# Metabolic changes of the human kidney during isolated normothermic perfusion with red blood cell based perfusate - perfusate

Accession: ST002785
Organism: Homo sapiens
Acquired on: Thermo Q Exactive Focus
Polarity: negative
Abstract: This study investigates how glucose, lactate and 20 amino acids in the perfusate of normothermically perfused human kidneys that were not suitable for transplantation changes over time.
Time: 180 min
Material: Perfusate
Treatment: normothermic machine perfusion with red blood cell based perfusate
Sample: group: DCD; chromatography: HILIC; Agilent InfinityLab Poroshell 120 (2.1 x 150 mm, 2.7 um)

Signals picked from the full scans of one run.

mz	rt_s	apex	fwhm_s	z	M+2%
119.001	1033	4.9e4	5	-	-
78.959	1034	1.0e5	3	-	-
276.887	1034	4.7e4	173	-	-
193.024	1034	3.9e4	183	-	-
174.907	1034	2.9e4	19	-	-
125.900	1035	3.1e4	3	-	-
174.893	1036	1.1e5	3	-	-
118.999	1036	4.2e4	4	-	-
175.018	1037	1.5e5	24	-	-
119.070	1037	5.4e4	8	-	-
76.970	1037	6.6e4	5	-	-
175.014	1038	4.1e4	3	-	-
125.900	1038	3.1e4	4	-	-
78.958	1041	1.4e5	6	-	-
175.020	1041	1.1e5	2	-	-
119.071	1041	4.1e4	2	-	-
125.900	1043	3.2e4	4	-	-
120.035	1043	1.6e5	431	-	-
78.959	1043	9.8e4	3	-	-
76.970	1044	6.5e4	10	-	-
119.000	1044	5.1e4	11	-	-
174.894	1044	1.4e5	4	-	-
175.018	1045	1.4e5	7	-	-
174.900	1045	3.9e4	8	-	-
125.900	1045	3.0e4	7	-	-
78.958	1045	1.4e5	10	-	-
119.069	1047	5.5e4	7	-	-
125.900	1047	4.1e4	19	-	-
174.895	1049	1.4e5	5	-	-
78.958	1051	1.3e5	2	-	-
119.000	1051	4.9e4	5	-	-
140.986	1051	8.8e4	17	-	-
174.900	1052	3.6e4	4	-	-
175.019	1053	1.4e5	4	-	-
174.892	1053	9.9e4	2	-	-
78.958	1053	1.3e5	3	-	-
76.970	1053	7.0e4	12	-	-
111.009	1055	5.8e4	151	-	-
174.907	1055	3.2e4	14	-	-
78.958	1056	1.4e5	8	-	-
174.892	1056	5.1e4	2	-	-
113.024	1060	3.0e4	35	-	-
175.019	1060	1.4e5	5	-	-
174.893	1060	9.8e4	1	-	-
119.069	1060	5.7e4	5	-	-
78.959	1061	1.4e5	8	-	-
174.899	1061	4.2e4	5	-	-
171.103	1061	1.6e5	660	-	-
256.871	1061	5.9e4	349	-	-
119.071	1063	4.1e4	3	-	-
174.893	1064	1.3e5	2	-	-
76.970	1065	6.4e4	5	-	-
174.895	1065	1.4e5	2	-	-
174.900	1067	3.8e4	4	-	-
175.020	1067	8.7e4	3	-	-
119.001	1067	5.1e4	1	-	-
119.071	1067	3.7e4	5	-	-
140.986	1068	9.5e4	23	-	-
118.999	1068	4.6e4	2	-	-
76.970	1070	6.5e4	10	-	-
125.900	1071	3.2e4	9	-	-
174.895	1073	1.3e5	4	-	-
78.958	1073	1.6e5	8	-	-
187.098	1073	3.2e4	4	-	-
174.893	1074	1.3e5	4	-	-
175.018	1074	1.4e5	4	-	-
78.959	1076	1.3e5	11	-	-
125.900	1076	3.1e4	7	-	-
119.000	1076	5.0e4	12	-	-
229.002	1077	7.8e4	274	-	-
119.000	1078	5.4e4	7	-	-
174.895	1078	1.4e5	5	-	-
175.020	1078	8.7e4	4	-	-
360.958	1079	8.7e4	227	-	-
78.958	1079	1.3e5	5	-	-
76.970	1079	6.7e4	11	-	-
228.009	1080	3.0e4	2	-	-
175.019	1081	1.2e5	2	-	-
174.894	1082	1.3e5	2	-	-
452.844	1082	3.1e4	42	-	-
78.959	1082	1.2e5	3	-	-
78.958	1083	1.4e5	7	-	-
175.018	1083	1.3e5	2	-	-
125.900	1084	3.2e4	8	-	-
140.986	1086	8.3e4	12	-	-
125.900	1086	3.2e4	1	-	-
119.000	1087	5.4e4	6	-	-
174.894	1087	1.3e5	3	-	-
125.900	1088	3.0e4	6	-	-
174.908	1088	2.9e4	6	-	-
159.078	1088	3.0e4	10	-	-
78.958	1090	1.3e5	5	-	-
342.947	1090	4.6e4	138	-	-
174.899	1091	4.0e4	5	-	-
174.895	1092	1.2e5	20	-	-
119.001	1092	5.4e4	4	-	-
125.900	1093	3.2e4	3	-	-
76.970	1094	7.1e4	3	-	-
434.833	1095	3.6e4	97	-	-
125.900	1095	3.0e4	3	-	-
174.899	1095	4.0e4	6	-	-
78.959	1096	1.1e5	4	-	-
78.958	1098	1.4e5	14	-	-
228.004	1098	1.1e5	278	-	-
78.958	1098	7.5e4	1	-	-
174.899	1100	3.5e4	4	-	-
174.893	1101	9.7e4	6	-	-
130.060	1101	2.9e4	18	-	-
105.019	1101	1.4e5	153	-	-
136.991	1102	7.3e4	242	-	-
125.900	1103	3.4e4	5	-	-
76.970	1104	7.3e4	10	-	-
175.020	1105	1.0e5	4	-	-
78.959	1105	8.9e4	8	-	-
76.970	1107	7.9e4	2	-	-
180.900	1107	8.8e4	396	-	-
157.006	1109	1.1e5	508	-	-
96.977	1109	9.8e4	41	-	-
125.900	1109	3.9e4	4	-	-
276.880	1110	8.4e4	252	-	-
76.970	1110	7.6e4	8	-	-
384.904	1112	3.3e4	54	-	-
228.009	1113	3.1e4	7	-	-
151.061	1113	4.6e4	197	-	-
202.036	1113	4.6e4	146	-	-
420.925	1113	3.2e4	40	-	-
78.958	1114	9.5e4	12	-	-
115.040	1115	1.3e5	400	-	-
140.986	1115	1.0e5	88	-	-
125.900	1116	3.7e4	6	-	-
191.056	1116	3.0e4	73	-	-
334.848	1116	2.1e5	81	1	7
76.970	1117	8.5e4	5	-	-
156.005	1118	1.8e5	567	-	-
162.982	1118	8.1e4	616	-	-
125.900	1118	3.8e4	4	-	-
105.019	1119	1.4e5	47	-	-
430.837	1119	6.6e4	45	1	-
131.071	1119	5.1e4	108	-	-
313.900	1121	4.9e4	50	-	-
412.826	1121	3.8e4	42	-	-
174.899	1121	4.2e4	28	-	-
467.047	1121	3.4e4	46	-	-
372.971	1121	3.0e4	38	-	-
245.015	1121	1.1e5	308	-	-
111.000	1121	6.4e4	326	-	-
125.900	1121	4.2e4	3	-	-
348.104	1122	1.5e5	202	-	-
216.912	1122	3.2e4	19	-	-
353.859	1122	4.8e4	43	-	-
174.896	1122	8.9e4	14	-	-
254.931	1123	7.7e4	50	-	-
298.895	1124	4.0e4	42	-	-
125.900	1124	3.0e4	3	-	-
324.937	1125	6.9e4	57	-	-
390.878	1125	6.7e4	46	-	-
254.938	1125	4.4e4	56	-	-
78.959	1125	6.2e4	33	-	-
288.082	1125	5.8e4	56	-	-
294.993	1126	8.7e4	53	-	-
79.956	1127	2.9e4	6	-	-
76.970	1127	8.7e4	6	-	-
174.894	1127	6.9e4	4	-	-
175.020	1127	5.5e4	2	-	-
119.071	1127	4.4e4	2	-	-
96.960	1128	1.0e5	61	-	-
372.868	1128	4.5e4	43	-	-
309.174	1128	3.0e4	59	-	-
256.939	1128	2.9e4	14	-	-
148.973	1128	4.5e4	267	-	-
147.946	1128	4.2e4	142	-	-
125.900	1128	3.7e4	4	-	-
156.012	1129	6.2e4	437	-	-
119.069	1129	5.2e4	13	-	-
96.977	1130	1.1e5	20	-	-
76.970	1130	7.5e4	2	-	-
174.899	1130	4.4e4	4	-	-
79.956	1130	3.1e4	2	-	-
253.933	1131	9.9e4	48	-	-
314.898	1131	4.1e4	47	-	-
408.889	1131	9.7e4	49	-	-
368.944	1131	7.2e4	58	-	-
118.999	1131	5.1e4	10	-	-
356.908	1131	4.7e4	42	-	-
235.923	1131	1.1e5	53	-	-
331.910	1131	9.1e4	50	-	-
236.920	1132	8.8e4	54	-	-
76.970	1132	8.1e4	1	-	-
306.926	1132	3.7e4	42	-	-
125.900	1132	4.3e4	3	-	-
294.890	1132	1.5e5	51	-	-
174.899	1132	3.2e4	2	-	-
175.019	1133	5.3e4	11	-	-
428.911	1134	3.9e4	47	-	-
332.084	1135	1.5e5	437	-	-
125.900	1135	3.8e4	5	-	-
188.059	1135	3.6e4	101	-	-
122.025	1136	3.0e4	12	-	-
168.980	1136	1.5e5	362	-	-
344.998	1136	3.9e4	51	-	-
